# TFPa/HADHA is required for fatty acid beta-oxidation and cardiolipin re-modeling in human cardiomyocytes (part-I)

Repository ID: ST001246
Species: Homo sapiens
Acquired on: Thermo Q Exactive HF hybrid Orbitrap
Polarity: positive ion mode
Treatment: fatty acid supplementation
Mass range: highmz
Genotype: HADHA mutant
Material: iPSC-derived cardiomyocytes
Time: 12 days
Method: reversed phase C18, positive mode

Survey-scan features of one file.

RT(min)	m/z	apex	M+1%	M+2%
7.37	1274.0250	5.2e5	85	64
7.37	1332.9872	1.8e5	117	74
7.37	1451.1435	5.3e4	105	-
7.37	1217.2004	4.5e4	-	-
7.37	1399.9685	4.1e4	83	-
7.38	1284.0530	1.4e5	-	-
7.38	1389.9440	8.9e4	-	-
7.38	1217.2343	6.9e4	42	-
7.38	1232.0348	4.9e4	-	-
7.38	1416.9594	4.5e4	-	-
7.38	1268.0059	4.2e4	89	-
7.38	1331.9844	2.2e5	-	-
7.38	1390.9471	8.1e4	-	-
7.39	1278.0344	1.1e5	-	-
7.39	1285.0553	1.1e5	46	-
7.39	1211.1150	4.7e4	100	-
7.40	1359.0020	9.5e4	78	50
7.40	1301.0374	8.1e4	94	-
7.40	1357.9991	5.9e4	-	-
7.40	1226.0869	5.7e4	82	29
7.40	1417.9611	4.8e4	82	-
7.41	1300.0317	6.1e4	-	-
7.43	1271.1069	9.5e4	-	-
7.43	1294.1049	6.9e4	-	-
7.44	1295.1104	7.7e4	52	20
7.45	1320.1688	6.4e4	-	-
7.47	1321.1677	5.1e4	41	-
7.47	1267.1493	4.4e5	84	-
7.47	1251.1499	6.2e4	93	44
7.48	1322.2530	1.8e5	18	-
7.48	1298.2575	1.8e5	-	-
7.49	1485.3144	6.9e4	-	-
7.49	1277.1687	5.7e4	93	41
7.49	1376.1901	6.5e4	94	68
7.50	1296.2462	4.3e5	87	-
7.50	1482.3030	3.6e5	98	55
7.50	1270.2346	2.1e5	95	39
7.50	1299.2610	5.8e4	27	-
7.51	1241.1350	1.4e5	75	33
7.51	1456.2878	1.1e5	93	49
7.52	1302.2419	2.4e5	87	40
7.52	1294.3593	1.8e5	120	-
7.53	1276.2269	2.5e5	-	-
7.53	1277.2335	2.1e5	44	14
7.54	1250.2099	1.1e5	78	33
7.96	1369.3866	1.6e5	106	-
7.96	1372.3841	9.5e4	-	-
7.96	1368.3860	1.2e5	-	-
7.97	1273.2702	2.4e5	-	-
7.97	1371.3848	1.5e5	-	-
7.97	1230.1182	3.0e5	75	37
7.97	1417.0627	9.3e4	-	-
7.97	1458.0389	7.7e4	-	-
7.97	1505.9615	6.4e4	-	-
7.97	1373.3849	5.6e4	52	32
7.98	1388.0448	5.2e5	-	-
7.98	1390.0456	4.6e5	68	-
7.98	1449.0053	1.7e5	81	58
7.98	1475.0217	6.9e4	-	-
7.98	1720.4714	5.3e4	-	-
7.98	1503.9579	5.2e4	-	-
7.98	1457.0379	4.8e4	-	-
7.98	1466.0620	4.7e4	-	-
7.98	1436.0389	4.3e4	-	-
7.98	1396.0540	4.1e4	-	-
7.98	1401.0802	8.6e4	-	-
7.99	1415.0607	1.7e5	-	-
7.99	1452.0063	6.2e4	67	-
7.99	1272.4065	5.2e4	74	-
7.99	1373.0594	4.4e4	-	-
7.99	1425.0948	4.1e4	-	-
7.99	1340.1155	6.9e5	86	42
7.99	1389.0486	4.7e5	-	-
7.99	1398.0756	2.1e5	91	88
7.99	1393.0656	1.9e5	-	-
7.99	1358.1084	1.5e5	46	-
7.99	1271.9023	1.4e5	103	-
7.99	1409.1117	1.3e5	-	-
7.99	1402.0861	1.2e5	54	-
7.99	1385.0247	1.0e5	45	-
7.99	1441.9867	7.7e4	-	-
7.99	1504.9609	5.1e4	-	-
7.99	1419.0700	5.1e4	-	-
7.99	1460.0404	4.9e4	58	-
7.99	1351.0868	4.9e4	107	-
7.99	1443.9863	4.8e4	-	-
7.99	1404.0074	4.7e4	39	71
7.99	1366.0418	4.7e4	110	-
7.99	1435.0362	4.6e4	-	-
7.99	1439.9858	4.3e4	-	-
8.00	1361.0179	8.9e4	-	-
8.00	1273.3583	8.8e4	-	-
8.00	1474.0211	7.2e4	-	-
8.00	1356.0816	6.7e4	-	-
8.00	1328.0623	6.1e4	-	-
8.00	1347.0570	4.1e4	-	-
8.00	1277.1420	3.8e5	20	-
8.00	1392.0540	2.8e5	-	-
8.00	1257.1587	1.9e5	46	-
8.00	1383.0289	1.2e5	-	-
8.00	1343.1254	8.2e4	-	-
8.00	1372.0529	5.3e4	-	-
8.00	1410.1077	5.3e4	-	-
8.00	1426.0058	4.3e4	41	-
8.01	1272.9903	2.1e5	50	-
8.01	1288.1008	1.8e5	90	49
8.01	1271.1908	6.9e4	-	-
8.01	1362.0196	6.6e4	105	63
8.01	1442.9888	5.6e4	-	-
8.01	1421.9790	5.4e4	-	-
8.01	1718.4692	5.3e4	128	-
8.01	1440.9903	4.4e4	-	-
8.01	1334.0940	5.6e5	60	25
8.01	1272.9539	3.0e5	48	-
8.01	1256.1547	2.4e5	-	-
8.01	1324.0689	2.0e5	92	72
8.01	1408.1022	1.5e5	-	-
8.01	1235.3630	1.4e5	-	-
8.01	1304.0598	1.3e5	43	-
8.01	1382.0270	1.3e5	-	-
8.01	1384.0242	1.2e5	-	-
8.01	1237.3604	1.0e5	-	-
8.01	1272.8546	7.1e4	-	-
8.01	1303.0563	7.1e4	-	-
8.01	1395.0580	7.1e4	-	-
8.01	1456.0346	6.8e4	-	-
8.01	1342.0382	6.2e4	-	-
8.01	1346.0521	5.3e4	-	-
8.01	1295.1079	5.3e4	-	-
8.01	1308.0894	5.1e4	76	73
8.01	1344.0354	4.8e4	-	-
8.02	1357.1024	2.2e5	-	-
8.02	1236.3594	1.2e5	-	-
8.02	1339.0340	5.0e4	-	-
8.02	1371.0480	4.5e4	-	-
8.02	1419.9789	4.5e4	96	-
8.02	1274.9604	4.5e4	-	-
8.03	1300.1495	1.3e5	30	-
8.03	1294.1049	6.5e4	-	-
8.03	1238.3596	5.8e4	76	-
8.03	1234.3589	1.0e5	-	-
8.03	1507.9625	4.9e4	-	-
8.03	1448.0034	2.6e5	-	-
8.03	1394.0603	1.1e5	-	-
8.03	1414.0569	7.1e4	-	-
8.05	1298.1414	2.5e5	95	-
8.05	1446.0024	1.8e5	80	-
8.05	1416.0657	1.2e5	-	-
8.05	1418.0664	5.2e4	-	-
8.05	1459.0345	5.1e4	-	-
8.05	1473.0203	7.4e4	-	-
8.05	1506.9607	6.4e4	-	-
8.05	1324.1583	1.1e5	102	43
8.05	1563.9148	4.7e4	-	-
8.05	1530.9734	4.4e4	-	-
8.05	1440.9897	4.2e4	-	-
8.07	1323.2134	1.0e5	76	25
8.07	1281.2013	7.7e4	88	41
8.13	1348.2840	6.6e4	93	39
8.13	1297.2009	6.7e5	92	-
8.13	1300.2091	8.7e4	26	-
8.13	1280.2583	4.9e4	68	25
8.13	1337.2102	4.3e4	103	53
8.15	1299.2071	2.7e5	-	-
8.18	1306.2747	8.6e4	92	50
8.33	1443.4084	7.1e4	119	98
8.33	1442.4076	4.7e4	-	-
8.61	1328.1962	1.3e5	-	-
8.61	1330.2026	5.4e4	36	-
8.62	1329.1995	1.1e5	-	-
8.68	1517.4276	6.2e4	112	98
8.68	1516.4269	4.1e4	-	-
8.77	1521.8544	6.8e4	97	-
8.77	1565.9511	4.1e4	-	-
8.78	1443.9251	1.2e5	51	-
8.78	1523.8586	5.5e4	73	-
8.79	1419.9318	5.8e5	82	46
8.79	1463.8991	2.1e5	74	55
8.79	1464.9932	1.6e5	90	-
8.79	1597.8886	1.1e5	106	83
8.79	1543.9589	6.6e4	-	-
8.79	1664.7860	6.4e4	-	-
8.79	1723.7393	5.3e4	-	-
8.79	1655.8408	5.3e4	102	104
8.79	1613.8557	4.7e4	-	-
8.79	1565.9299	4.5e4	-	-
8.79	1393.9187	4.2e4	76	-
8.79	1388.9632	4.1e4	80	-
8.79	1624.8961	4.1e4	-	-
8.80	1397.9489	6.6e5	-	-
8.80	1415.9795	5.7e5	45	-
8.80	1539.9273	3.2e5	97	50
8.80	1399.9555	2.6e5	-	-
8.80	1519.9493	2.0e5	27	-
8.80	1544.3993	1.1e5	109	-
8.80	1523.9804	8.8e4	22	-
8.80	1506.8705	6.8e4	61	-
8.80	1512.9329	6.6e4	-	-
8.80	1610.8472	6.4e4	103	95
8.80	1617.8638	6.1e4	57	-
